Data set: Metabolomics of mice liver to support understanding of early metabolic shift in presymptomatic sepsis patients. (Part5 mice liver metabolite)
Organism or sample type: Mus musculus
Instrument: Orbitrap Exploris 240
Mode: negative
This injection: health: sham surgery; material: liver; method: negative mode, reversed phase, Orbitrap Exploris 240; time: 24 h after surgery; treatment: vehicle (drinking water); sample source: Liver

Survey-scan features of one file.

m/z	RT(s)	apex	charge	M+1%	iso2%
205.840	193	5.6e5	-	-	-
125.873	194	1.7e6	-	-	-
225.897	194	2.3e6	-	-	-
100.934	200	5.4e5	-	-	-
116.928	200	3.1e5	-	-	-
112.986	205	6.7e5	-	-	-
116.928	207	2.8e5	-	-	-
112.986	209	6.0e5	-	-	-
112.986	213	6.6e5	-	-	-
68.996	214	3.8e5	-	-	-
125.873	220	1.4e6	-	-	-
116.928	220	2.5e5	-	-	-
116.929	227	2.5e5	-	-	-
135.902	227	1.8e6	-	-	-
197.902	227	6.1e5	-	-	-
137.899	227	6.0e5	-	-	-
68.996	229	4.2e5	-	-	-
112.986	230	7.8e5	-	-	-
275.010	230	3.6e5	-	-	-
100.934	235	5.4e5	-	-	-
116.929	235	3.2e5	-	-	-
355.124	236	2.5e5	1	14	-
353.060	241	2.3e5	1	14	-
285.073	242	1.0e6	-	-	-
68.996	242	6.1e5	-	-	-
380.224	242	3.9e5	1	15	-
426.230	242	2.7e5	1	18	-
275.044	242	2.7e5	-	-	-
89.024	243	3.3e5	-	-	-
116.929	247	2.3e5	-	-	-
207.931	248	8.0e5	-	-	-
235.926	249	2.6e6	1	5	-
342.997	250	3.2e5	-	-	-
348.859	250	2.3e5	-	-	-
145.931	251	3.2e6	1	2	1
360.099	251	2.3e6	1	15	2
275.010	251	2.2e6	-	-	-
146.939	251	1.1e6	-	-	-
406.104	251	9.4e5	1	18	4
231.020	251	5.5e5	1	4	-
316.109	251	4.2e5	1	13	-
433.948	251	2.7e5	1	23	6
321.015	251	2.4e5	1	13	-
474.092	252	4.2e5	1	20	-
276.018	252	4.1e5	1	8	10
264.981	252	3.6e5	-	-	-
112.986	252	1.4e6	-	-	-
132.868	254	4.1e5	-	-	-
134.865	254	3.2e5	-	-	-
206.973	254	7.1e5	1	5	-
135.031	256	2.0e6	1	6	-
215.869	261	1.7e6	1	2	62
135.902	261	1.5e6	-	-	-
125.873	261	1.3e6	-	-	-
207.837	261	4.7e5	-	-	-
205.840	261	4.4e5	-	-	-
145.931	262	1.5e6	-	-	-
112.986	264	1.8e6	-	-	-
68.996	264	1.0e6	1	1	-
217.119	264	5.5e5	-	-	-
324.989	264	5.1e5	-	-	-
180.067	264	4.7e5	1	7	-
325.997	264	2.8e5	-	-	-
132.868	266	3.7e5	-	-	-
286.189	266	3.4e5	1	13	-
134.865	266	2.9e5	-	-	-
215.869	268	1.3e6	-	-	-
125.873	268	9.9e5	-	-	-
217.866	268	8.2e5	-	-	-
127.870	268	6.5e5	-	-	-
207.837	268	3.8e5	-	-	-
205.840	268	3.6e5	-	-	-
160.842	268	2.7e5	-	-	-
162.839	268	2.6e5	-	-	-
611.145	270	1.1e7	1	26	12
191.020	270	5.8e5	-	-	-
89.024	270	4.2e5	-	-	-
231.932	271	2.0e6	-	-	-
187.942	271	1.7e6	-	-	-
665.064	271	1.0e6	1	32	26
277.086	271	4.3e5	-	-	-
664.057	271	2.7e5	2	43	-
633.127	271	2.4e5	1	21	-
369.099	271	2.8e5	1	16	-
245.114	273	3.8e5	1	10	-
151.026	273	5.2e6	1	6	-
265.019	273	3.2e5	-	-	-
296.956	273	2.8e5	-	-	-
225.897	274	1.4e6	-	-	-
135.902	274	1.1e6	-	-	-
89.024	274	3.6e5	-	-	-
197.902	274	2.5e5	-	-	-
215.868	275	8.9e5	-	-	-
125.873	275	7.7e5	1	1	56
217.866	275	5.7e5	-	-	-
258.146	275	2.4e5	-	-	-
207.837	275	2.3e5	-	-	-
243.062	276	9.1e6	1	10	1
357.055	276	7.4e6	1	12	3
112.986	276	4.7e6	1	3	-
279.039	276	4.5e6	1	9	29
367.927	276	2.0e6	1	12	62
306.058	276	1.4e6	1	9	-
289.068	276	1.4e6	1	11	-
387.985	276	1.3e6	1	15	3
377.956	276	1.3e6	1	13	28
403.904	276	4.5e5	-	-	-
342.987	276	4.1e5	-	-	-
405.901	276	3.7e5	-	-	-
231.135	276	3.3e5	1	12	-
540.044	276	3.2e5	-	-	-
200.056	276	2.9e5	-	-	-
359.031	276	2.7e5	-	-	-
125.873	280	9.3e5	-	-	-
245.114	280	3.6e5	1	9	-
258.146	280	6.9e5	1	11	-
68.996	283	1.0e6	-	-	-
132.868	283	4.5e5	-	-	-
155.874	283	4.0e5	-	-	-
89.024	283	3.9e5	-	-	-
134.865	283	3.6e5	-	-	-
157.872	284	2.9e5	-	-	-
229.874	284	2.7e5	-	-	-
231.135	285	7.0e5	1	12	-
180.900	285	2.6e5	-	-	-
170.871	285	2.4e5	-	-	-
126.881	286	2.4e5	-	-	-
298.070	287	7.1e5	1	9	-
337.044	288	4.7e5	-	-	-
219.845	292	2.3e5	-	-	-
259.130	295	3.9e5	-	-	-
336.859	296	2.7e5	1	13	31
225.897	297	1.7e6	1	4	34
215.869	297	1.4e6	1	2	62
135.902	297	1.4e6	1	2	30
125.873	297	1.2e6	1	3	63
207.837	297	4.4e5	-	-	-
205.840	297	4.2e5	-	-	-
197.902	297	3.2e5	-	-	-
201.124	300	6.5e5	1	12	-
320.092	300	2.6e5	-	-	-
429.127	301	2.1e6	1	18	3
543.120	301	4.7e5	1	21	-
492.122	301	3.2e5	1	19	-
465.103	302	2.6e5	1	17	29
267.073	303	2.6e7	1	11	1
381.066	303	6.4e6	1	13	2
112.986	303	5.8e6	1	2	-
535.155	303	2.2e6	1	22	-
330.069	303	1.6e6	1	13	-
259.130	303	1.3e6	1	11	-
303.050	303	1.2e6	1	10	28
231.932	303	1.2e6	-	-	-
187.942	303	9.6e5	-	-	-
391.938	303	5.9e5	1	17	61
413.004	303	5.6e5	1	11	15
411.996	303	4.2e5	-	-	-
697.208	303	3.2e5	1	30	-
589.074	303	3.2e5	1	25	-
571.131	303	3.0e5	-	-	-
325.108	303	1.4e6	-	-	-
360.071	303	1.2e6	1	13	-
89.024	304	3.7e5	-	-	-
401.967	305	2.7e5	1	22	31
625.161	305	9.3e5	1	27	11
187.109	308	2.9e5	-	-	-
201.124	308	6.0e5	-	-	-
182.046	311	1.4e6	1	9	-
251.079	311	2.5e5	-	-	-
225.897	315	1.6e6	1	3	33
135.902	315	1.3e6	1	1	-
187.109	315	6.1e5	-	-	-
197.902	315	2.5e5	-	-	-
215.869	316	1.3e6	-	-	-
125.873	317	1.1e6	-	-	-
217.866	317	8.2e5	1	3	-
127.870	317	7.2e5	-	-	-
205.840	317	4.5e5	-	-	-
207.837	317	4.3e5	-	-	-
251.104	318	3.8e5	-	-	-
215.140	319	6.8e5	1	9	-
283.068	320	5.6e6	1	10	1
397.061	320	6.7e5	-	-	-
89.024	320	3.6e5	-	-	-
407.933	320	3.3e5	1	17	64
427.991	320	3.0e5	1	15	-
382.993	320	2.8e5	1	20	-
417.962	320	2.4e5	-	-	-
219.845	323	2.7e5	-	-	-
125.873	325	1.1e6	1	2	-
207.837	325	4.4e5	-	-	-
205.840	325	4.4e5	-	-	-
265.119	326	2.6e5	1	15	-
229.874	327	2.8e5	-	-	-
211.918	329	2.4e5	-	-	-
145.931	330	1.7e6	1	3	-
265.083	330	3.9e5	-	-	-
385.032	330	2.3e5	-	-	-
444.168	331	5.4e6	1	28	5
490.174	331	3.3e6	1	21	5
317.044	331	2.4e6	-	-	-
231.932	331	1.5e6	-	-	-
617.298	331	1.3e6	-	-	-
187.942	331	1.2e6	-	-	-
558.161	331	7.8e5	1	25	5
434.139	331	6.3e5	-	-	-
273.055	331	6.3e5	-	-	-
475.983	331	5.4e5	1	25	-
400.178	331	5.1e5	-	-	-
307.016	331	4.7e5	-	-	-
512.156	331	3.1e5	-	-	-
442.173	331	3.1e5	-	-	-
363.050	331	2.6e5	-	-	-
662.158	331	2.5e5	1	26	-
172.122	331	1.8e6	1	9	-
68.996	331	1.4e6	-	-	-
318.052	331	1.2e6	1	13	4
308.024	331	1.1e6	1	9	36
241.083	331	8.3e5	-	-	-
355.076	331	8.2e5	1	11	-
277.060	331	5.9e5	-	-	-
297.995	331	5.7e5	1	10	63
443.162	331	5.6e5	-	-	-
287.089	331	4.9e5	1	32	-
461.220	331	4.0e5	-	-	-
435.146	331	3.2e5	-	-	-
489.167	331	2.7e5	-	-	-
513.129	331	2.6e5	1	25	-
436.118	333	9.6e5	1	24	-
482.124	333	4.6e5	1	27	-
428.068	334	3.6e6	1	26	-
308.994	334	1.6e6	-	-	-
474.073	334	1.6e6	1	24	-
145.931	334	1.5e6	-	-	-
164.072	334	1.1e6	1	11	-
310.002	334	8.8e5	1	12	5
299.973	334	8.6e5	1	10	28
265.004	334	5.4e5	-	-	-
289.945	334	5.2e5	-	-	-
542.061	334	5.0e5	1	33	-
384.078	334	4.4e5	-	-	-
418.039	334	4.1e5	-	-	-
89.024	334	3.8e5	-	-	-
298.965	334	3.5e5	-	-	-
291.942	334	3.3e5	-	-	-
467.933	334	3.3e5	1	32	-
496.055	334	2.9e5	-	-	-
445.120	334	2.7e5	-	-	-
459.171	334	2.4e5	-	-	-
160.842	335	6.2e5	1	3	95
247.112	335	4.2e5	1	11	-
178.978	336	7.9e5	-	-	-
206.973	337	9.7e5	1	5	-
229.874	337	2.9e5	-	-	-
89.024	340	3.7e5	-	-	-
279.135	340	2.6e5	1	12	-
217.119	341	9.6e5	1	9	-
219.845	342	2.8e5	-	-	-
215.869	343	1.4e6	-	-	-
125.873	343	1.2e6	1	3	68
217.866	343	9.0e5	1	3	-
207.837	343	5.8e5	-	-	-
205.840	343	5.4e5	-	-	-
100.934	343	2.9e5	-	-	-
163.847	343	2.3e5	-	-	-
244.130	344	5.8e5	1	11	-
225.897	345	1.5e6	-	-	-
218.103	347	4.6e6	1	10	1
306.992	347	1.2e6	-	-	-
332.096	347	8.4e5	-	-	-
271.015	347	6.4e5	-	-	-
342.968	347	5.9e5	1	32	61
258.146	347	5.3e5	1	11	-
308.989	347	3.9e5	-	-	-
308.000	347	2.6e5	-	-	-
88.040	347	2.5e5	-	-	-
317.020	347	2.5e5	-	-	-
235.109	348	2.6e5	-	-	-
187.109	350	4.5e5	1	8	-
221.093	351	4.0e5	1	13	-
135.902	351	1.3e6	-	-	-
201.124	351	1.3e6	1	11	-
227.894	351	5.0e5	-	-	-
231.135	353	9.2e5	1	11	-
89.024	354	3.5e5	-	-	-
229.156	357	6.5e5	1	11	-
137.899	357	4.1e5	-	-	-
259.130	359	1.1e6	1	13	-
245.114	361	4.8e5	1	9	-
227.104	361	4.6e5	1	10	-
233.097	363	2.5e5	-	-	-
251.104	364	6.7e5	-	-	-
278.115	365	3.3e5	-	-	-
125.873	367	9.8e5	-	-	-
261.128	368	3.5e5	-	-	-
102.949	369	3.6e5	-	-	-
203.082	369	2.8e5	-	-	-
229.156	370	7.8e5	1	10	-
293.151	370	2.5e5	-	-	-
172.868	371	2.3e5	-	-	-
190.054	371	2.6e5	-	-	-
128.878	371	2.3e5	-	-	-
235.109	372	6.7e5	1	14	-
265.119	372	5.6e5	1	11	-
183.848	372	2.9e5	-	-	-
170.871	373	3.3e5	-	-	-
293.114	375	4.1e5	1	12	-
125.873	377	1.0e6	-	-	-
89.024	377	3.5e5	-	-	-
229.156	379	3.5e6	1	12	-
374.078	379	8.6e5	1	16	-
364.049	379	6.9e5	1	13	29
354.021	379	3.2e5	-	-	-
126.881	380	3.6e5	-	-	-
89.024	381	3.6e5	-	-	-
155.874	383	2.7e5	-	-	-
178.051	387	9.1e5	1	11	-
293.151	387	5.4e5	1	17	-
232.119	387	6.8e5	-	-	-
367.013	387	5.6e5	-	-	-
356.984	387	3.8e5	-	-	-
377.042	387	3.5e5	-	-	-
146.082	387	3.3e5	-	-	-
358.981	387	2.5e5	-	-	-
243.171	389	5.1e5	-	-	-
261.128	390	5.3e5	1	13	-
263.140	391	1.6e6	1	17	-
230.997	391	6.0e5	1	6	-
408.063	391	3.6e5	-	-	-
398.034	391	2.5e5	-	-	-
243.171	396	1.8e6	1	11	-
388.094	396	4.4e5	-	-	-
378.065	396	4.0e5	1	15	28
129.936	396	2.9e5	-	-	-
243.171	401	2.2e6	1	13	-
388.094	401	5.3e5	1	16	-
378.065	401	3.8e5	1	14	29
330.204	402	2.5e5	-	-	-
89.024	405	3.7e5	-	-	-
243.135	405	2.6e5	-	-	-
277.156	406	1.2e6	1	15	-
422.078	406	2.9e5	-	-	-
277.156	411	1.3e6	1	15	1
186.114	411	4.7e5	1	12	-
422.078	411	3.5e5	1	20	-
112.986	414	3.4e6	-	-	-
357.214	414	2.8e5	1	18	-
357.128	414	2.4e5	-	-	-
311.140	415	2.9e5	-	-	-
538.198	417	2.8e5	1	24	-
68.996	418	1.5e6	-	-	-
171.066	420	3.2e5	-	-	-
173.082	421	4.6e5	1	7	-
244.985	421	2.4e5	-	-	-
100.934	421	8.2e5	-	-	-
129.936	421	5.3e5	-	-	-
656.295	427	5.7e5	1	28	-
578.279	427	2.4e5	1	28	-
605.298	427	2.4e5	-	-	-
145.931	430	9.8e5	-	-	-
356.255	431	5.7e5	1	14	-
470.249	431	3.7e5	-	-	-
239.092	431	3.0e5	1	12	-
68.996	432	1.5e6	1	1	-
100.934	432	4.5e5	-	-	-
298.943	434	3.8e6	1	4	4
138.020	434	9.1e5	1	7	-
309.964	436	3.1e5	1	13	14
187.098	437	2.9e6	1	10	-
171.103	439	8.2e5	1	9	-
231.124	442	2.5e5	-	-	-
214.145	442	2.3e5	-	-	-
412.207	443	1.3e6	1	19	3
344.219	443	1.1e6	1	17	2
361.209	443	8.9e5	1	16	-
298.214	443	6.5e5	1	18	-
334.191	443	5.4e5	1	16	34
253.192	443	4.1e5	1	15	-
236.096	443	3.2e5	-	-	-
287.198	445	2.4e5	1	16	-
145.931	445	6.7e5	-	-	-
309.101	446	3.9e5	1	15	-
201.113	450	3.8e5	-	-	-
228.160	453	2.6e5	-	-	-
250.976	455	2.5e5	-	-	-
309.101	457	3.2e5	-	-	-
135.902	461	9.9e5	-	-	-
299.198	461	3.2e5	1	15	-
112.986	461	3.4e6	-	-	-
215.129	461	3.5e5	-	-	-
242.176	463	2.1e6	1	13	-
413.975	464	4.9e5	1	30	-
297.047	464	3.0e5	1	16	-
68.996	465	1.7e6	1	2	-
394.890	469	4.7e5	-	-	-
383.982	470	2.5e6	1	24	9
373.953	470	9.3e5	1	22	46
396.960	470	2.3e5	-	-	-
100.934	471	1.5e6	-	-	-
144.923	471	5.1e5	-	-	-
